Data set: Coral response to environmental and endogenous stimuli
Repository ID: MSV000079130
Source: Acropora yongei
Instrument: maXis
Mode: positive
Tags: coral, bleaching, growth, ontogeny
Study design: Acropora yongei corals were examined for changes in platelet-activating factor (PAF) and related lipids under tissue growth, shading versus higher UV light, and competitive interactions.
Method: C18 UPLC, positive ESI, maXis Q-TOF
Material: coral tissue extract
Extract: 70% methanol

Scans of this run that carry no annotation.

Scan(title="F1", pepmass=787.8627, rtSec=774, MZ=[123.0424, 152.0761, 158.9572, 226.9500, 268.9288, 295.9281, 310.9302, 336.9240, 362.9235, 378.9123, 404.9117, 430.9078, 447.9175, 498.8825, 514.8867, 600.8517, 730.3727, 785.7289], intensity=[17, 19, 19, 100, 17, 17, 24, 20, 19, 30, 20, 23, 22, 24, 26, 20, 17, 18])

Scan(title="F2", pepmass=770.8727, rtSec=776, MZ=[158.9629, 226.9510, 270.9778, 294.9393, 295.9475, 313.2146, 362.9256, 363.9334, 364.9437, 366.3822, 430.9107, 472.9011, 473.4292, 498.9052, 499.9315, 635.0682, 696.6192, 702.8466], intensity=[23, 100, 6, 21, 10, 7, 45, 9, 7, 5, 12, 6, 6, 6, 5, 6, 5, 5])

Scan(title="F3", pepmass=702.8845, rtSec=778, MZ=[158.9642, 226.9530, 227.9527, 235.1293, 241.7269, 294.9382, 296.9447, 362.9291, 363.9401, 378.9191, 430.9176, 434.9167, 447.2675, 453.8914, 498.9016, 504.8449, 642.5675, 671.4673], intensity=[24, 100, 5, 4, 4, 10, 6, 23, 6, 4, 16, 4, 4, 5, 4, 5, 4, 4])

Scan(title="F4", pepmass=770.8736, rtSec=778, MZ=[135.0050, 149.0183, 158.9631, 200.9467, 226.9531, 227.9495, 269.9611, 294.9405, 296.9905, 349.1707, 362.9286, 363.9331, 404.9105, 430.9161, 431.9126, 432.9161, 498.8986, 579.9312], intensity=[6, 6, 13, 8, 100, 6, 6, 19, 6, 6, 51, 6, 6, 39, 8, 7, 7, 6])

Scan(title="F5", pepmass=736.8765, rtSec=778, MZ=[200.9579, 218.9214, 226.9514, 227.9645, 294.9417, 334.9528, 354.9211, 363.9326, 430.9144, 430.9539, 472.9144, 498.8961, 532.0447, 566.8952, 608.8860, 615.8497, 625.8714, 634.8503], intensity=[17, 16, 100, 16, 22, 18, 16, 19, 48, 18, 16, 21, 17, 30, 17, 16, 20, 16])

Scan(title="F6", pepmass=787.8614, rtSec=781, MZ=[133.9848, 158.9660, 200.9501, 201.9534, 226.9489, 227.9656, 294.9384, 310.9344, 312.9759, 362.9218, 370.8818, 378.9191, 379.9135, 404.9099, 430.9048, 446.9039, 451.8716, 515.9016], intensity=[24, 25, 26, 19, 100, 39, 26, 18, 17, 21, 18, 27, 26, 16, 17, 23, 18, 16])

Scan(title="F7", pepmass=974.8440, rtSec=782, MZ=[129.9888, 216.9227, 226.9527, 227.9545, 294.9365, 311.3226, 337.9227, 362.9201, 430.9145, 447.9139, 497.8556, 498.9102, 502.2570, 566.8898, 634.8866, 702.8618, 704.9039, 706.8466], intensity=[14, 16, 58, 16, 14, 14, 14, 21, 100, 16, 15, 56, 16, 63, 25, 35, 15, 15])

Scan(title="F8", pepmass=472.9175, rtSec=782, MZ=[130.9959, 132.9668, 132.9897, 135.0036, 150.1300, 158.9654, 185.0733, 200.9527, 202.9566, 203.1040, 226.0714, 310.9189, 312.8801, 330.3380, 417.3124, 424.2441, 470.3122, 471.1585], intensity=[42, 100, 48, 44, 36, 98, 37, 84, 93, 33, 38, 38, 56, 44, 42, 44, 39, 41])

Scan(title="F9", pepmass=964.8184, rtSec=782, MZ=[200.9542, 226.9475, 242.9292, 341.0505, 362.9361, 368.8777, 420.8814, 430.9142, 463.2051, 498.8952, 624.8518, 692.8424, 694.8365, 702.8786, 737.8410, 760.8190, 829.8324, 896.8116], intensity=[16, 100, 15, 14, 19, 14, 15, 24, 16, 14, 22, 28, 16, 15, 15, 28, 15, 15])

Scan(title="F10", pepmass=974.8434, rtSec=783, MZ=[158.9675, 226.9498, 227.9521, 362.9216, 401.9358, 422.8813, 430.9155, 431.9180, 433.9951, 498.8987, 566.8902, 610.8754, 634.8723, 702.8669, 703.8569, 731.5586, 770.8512, 906.8289], intensity=[10, 40, 10, 13, 9, 11, 100, 8, 9, 50, 25, 8, 40, 11, 10, 9, 11, 9])

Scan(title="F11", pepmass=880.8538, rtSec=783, MZ=[158.9644, 226.9516, 261.9154, 336.9287, 352.9249, 353.9201, 354.0624, 362.9438, 430.9218, 446.9342, 472.9072, 540.8699, 540.9009, 608.8762, 609.8632, 676.8513, 734.8026, 744.8548], intensity=[27, 100, 18, 18, 17, 17, 20, 26, 28, 20, 28, 23, 28, 46, 22, 51, 18, 36])

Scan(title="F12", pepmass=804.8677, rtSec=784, MZ=[184.0707, 226.9529, 272.1230, 362.9249, 375.9374, 399.2034, 404.9072, 430.9060, 467.8781, 472.9025, 498.9016, 530.8574, 540.3016, 540.8754, 666.8344, 702.8874, 770.8632, 771.8561], intensity=[16, 100, 17, 41, 23, 16, 22, 43, 17, 22, 48, 27, 18, 24, 28, 25, 27, 16])

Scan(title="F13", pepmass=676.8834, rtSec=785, MZ=[158.9667, 200.9527, 226.9499, 268.9518, 270.9678, 284.9132, 294.9412, 336.9302, 362.9275, 404.9146, 430.9185, 447.9035, 472.9002, 473.8473, 539.3226, 540.8870, 582.8524, 582.9048], intensity=[16, 71, 50, 16, 24, 16, 15, 100, 41, 55, 29, 19, 36, 15, 12, 25, 13, 19])

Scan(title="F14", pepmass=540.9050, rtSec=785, MZ=[90.9730, 106.9471, 107.9724, 129.9827, 135.0015, 136.0116, 158.9616, 195.0549, 200.9523, 201.9564, 205.1323, 226.9515, 230.9279, 235.0959, 243.9382, 247.9863, 298.9144, 447.0657], intensity=[9, 7, 11, 12, 7, 8, 18, 7, 100, 11, 10, 14, 7, 8, 7, 8, 7, 9])

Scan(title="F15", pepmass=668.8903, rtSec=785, MZ=[129.0088, 158.9650, 200.9564, 216.9208, 226.9534, 294.9420, 296.9323, 362.9307, 393.3135, 394.8847, 406.9516, 423.8897, 430.9141, 498.8987, 566.3292, 566.8816, 574.8337, 666.3976], intensity=[12, 21, 16, 10, 100, 28, 12, 35, 16, 13, 12, 15, 40, 16, 11, 22, 10, 11])

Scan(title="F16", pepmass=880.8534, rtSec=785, MZ=[217.0967, 226.9518, 235.1264, 242.9228, 271.9792, 375.9422, 406.9677, 472.9068, 498.8932, 499.9250, 540.8875, 608.8805, 610.9109, 634.8794, 676.8688, 744.8438, 786.8530, 880.8408], intensity=[17, 100, 16, 16, 14, 16, 20, 23, 16, 17, 58, 76, 15, 16, 77, 23, 21, 15])

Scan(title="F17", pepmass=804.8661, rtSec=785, MZ=[158.9625, 159.9676, 226.9540, 357.1631, 362.9290, 394.8886, 430.9158, 446.8763, 462.8667, 470.9060, 472.9128, 498.9029, 530.8663, 566.8731, 567.9074, 634.8701, 702.8577, 720.9411], intensity=[24, 18, 100, 13, 29, 13, 31, 13, 15, 13, 26, 25, 21, 23, 13, 21, 13, 12])

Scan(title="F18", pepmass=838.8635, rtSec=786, MZ=[158.9650, 200.9632, 226.9527, 227.9552, 229.0140, 294.9398, 336.9306, 362.9274, 430.9135, 431.9135, 432.9120, 488.8483, 498.9001, 540.9309, 566.8894, 634.8654, 702.8589, 770.8538], intensity=[13, 5, 100, 8, 5, 17, 6, 45, 90, 17, 7, 7, 28, 6, 16, 6, 7, 9])

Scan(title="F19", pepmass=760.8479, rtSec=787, MZ=[158.9650, 226.9518, 294.9358, 352.8988, 354.9039, 362.9312, 363.9317, 404.9402, 420.8824, 430.9174, 472.9053, 488.8749, 490.8673, 498.8937, 556.8604, 608.8857, 624.8273, 692.8263], intensity=[33, 100, 19, 28, 18, 27, 23, 27, 33, 38, 23, 29, 27, 19, 23, 24, 19, 18])

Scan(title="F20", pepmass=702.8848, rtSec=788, MZ=[158.9633, 200.9514, 226.9516, 228.9565, 294.9384, 362.9257, 430.9097, 498.9024], intensity=[15, 3, 100, 4, 14, 29, 7, 4])

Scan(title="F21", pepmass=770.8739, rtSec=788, MZ=[158.9630, 226.9516, 227.9588, 276.7710, 280.8917, 294.9400, 308.9778, 362.9264, 430.9135, 431.9145, 432.9180, 434.8536, 498.9099, 634.8744], intensity=[12, 100, 8, 3, 3, 21, 3, 60, 48, 5, 4, 3, 5, 3])

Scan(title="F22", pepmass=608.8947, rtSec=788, MZ=[106.9486, 132.9668, 158.9625, 174.9544, 200.9527, 201.9567, 202.9524, 226.9517, 295.1161, 310.8838, 319.1028, 336.9255, 337.1768, 337.9359, 338.9279, 362.9293, 378.9117, 442.8738], intensity=[3, 3, 12, 3, 100, 8, 4, 22, 4, 4, 4, 21, 6, 3, 4, 3, 12, 4])

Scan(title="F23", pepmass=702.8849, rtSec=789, MZ=[158.9644, 184.0726, 226.7448, 226.9516, 227.9531, 294.9391, 362.9257, 363.9323, 430.9091, 431.9250, 498.9034, 540.8916], intensity=[26, 3, 3, 100, 6, 27, 35, 5, 15, 4, 4, 3])

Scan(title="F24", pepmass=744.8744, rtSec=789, MZ=[90.9800, 158.9628, 200.9527, 226.9532, 227.9511, 242.9244, 336.9274, 338.9329, 362.9174, 404.9144, 430.9089, 472.9027, 473.9016, 515.8973, 540.8881, 608.8810, 645.8451, 742.4041], intensity=[9, 21, 8, 29, 14, 9, 40, 9, 14, 52, 10, 100, 19, 8, 26, 12, 8, 8])

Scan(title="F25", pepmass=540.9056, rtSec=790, MZ=[90.9760, 158.9597, 169.0603, 174.9508, 200.9514, 201.9488, 212.0921, 226.9507, 240.9056, 242.9399, 266.1499, 277.1475, 310.1567, 310.9259, 351.1900, 473.2238, 475.3389, 532.3065], intensity=[6, 11, 8, 5, 100, 5, 6, 17, 7, 6, 6, 6, 6, 15, 9, 8, 6, 6])

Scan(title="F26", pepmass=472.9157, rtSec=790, MZ=[146.9833, 158.9645, 162.8790, 170.9702, 176.9547, 200.9500, 201.9534, 228.9493, 258.9013, 260.8873, 283.8401, 288.8613, 312.8930, 318.1779, 373.2580, 400.2791, 446.8009, 470.2932], intensity=[27, 36, 13, 21, 19, 100, 16, 14, 18, 15, 20, 16, 15, 18, 15, 20, 14, 16])

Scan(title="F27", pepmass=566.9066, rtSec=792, MZ=[90.9747, 158.9657, 200.9513, 218.9232, 220.9360, 226.9510, 227.9551, 236.9217, 270.9186, 277.1583, 288.9198, 294.9450, 320.0098, 321.0751, 366.8874, 473.0825, 555.2604, 564.3623], intensity=[5, 29, 5, 5, 5, 100, 6, 5, 6, 6, 13, 6, 5, 5, 6, 7, 7, 5])

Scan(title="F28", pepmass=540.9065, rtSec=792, MZ=[135.0008, 158.9626, 178.0902, 183.0589, 200.9502, 201.9569, 204.9574, 220.9301, 226.9527, 297.8711, 306.8893, 310.9202, 334.8782, 376.8863, 402.8367, 414.8805, 442.8694, 470.8645], intensity=[9, 15, 7, 8, 100, 7, 8, 7, 9, 10, 10, 12, 9, 8, 9, 9, 8, 8])

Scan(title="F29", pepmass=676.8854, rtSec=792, MZ=[158.9635, 174.9516, 197.9720, 200.9528, 226.9525, 227.9513, 242.9193, 268.1284, 294.9395, 334.9074, 336.9273, 385.9027, 392.9482, 404.9565, 424.8835, 479.1707, 488.8818, 652.7678], intensity=[27, 15, 16, 100, 39, 15, 30, 14, 16, 15, 43, 14, 16, 20, 14, 16, 15, 14])

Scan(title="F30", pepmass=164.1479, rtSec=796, MZ=[91.0525, 100.9331, 100.9571, 116.9460, 120.0813, 121.0877, 133.0837, 134.0979, 135.1034, 136.1116, 137.0107, 146.0780, 146.0972, 146.9669, 147.1021, 148.1069, 149.1198, 150.1152], intensity=[8, 8, 6, 12, 12, 6, 10, 18, 100, 16, 7, 8, 8, 8, 11, 27, 10, 8])

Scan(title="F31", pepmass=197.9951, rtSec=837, MZ=[96.9304, 116.9372, 117.9768, 120.9371, 122.9470, 123.9497, 130.9637, 138.9522, 140.9589, 150.9535, 156.9648, 157.9515, 158.9708, 159.9739, 166.9606, 174.9715, 176.9805, 194.9950], intensity=[13, 13, 13, 18, 42, 16, 16, 55, 25, 18, 50, 14, 44, 16, 18, 100, 31, 15])
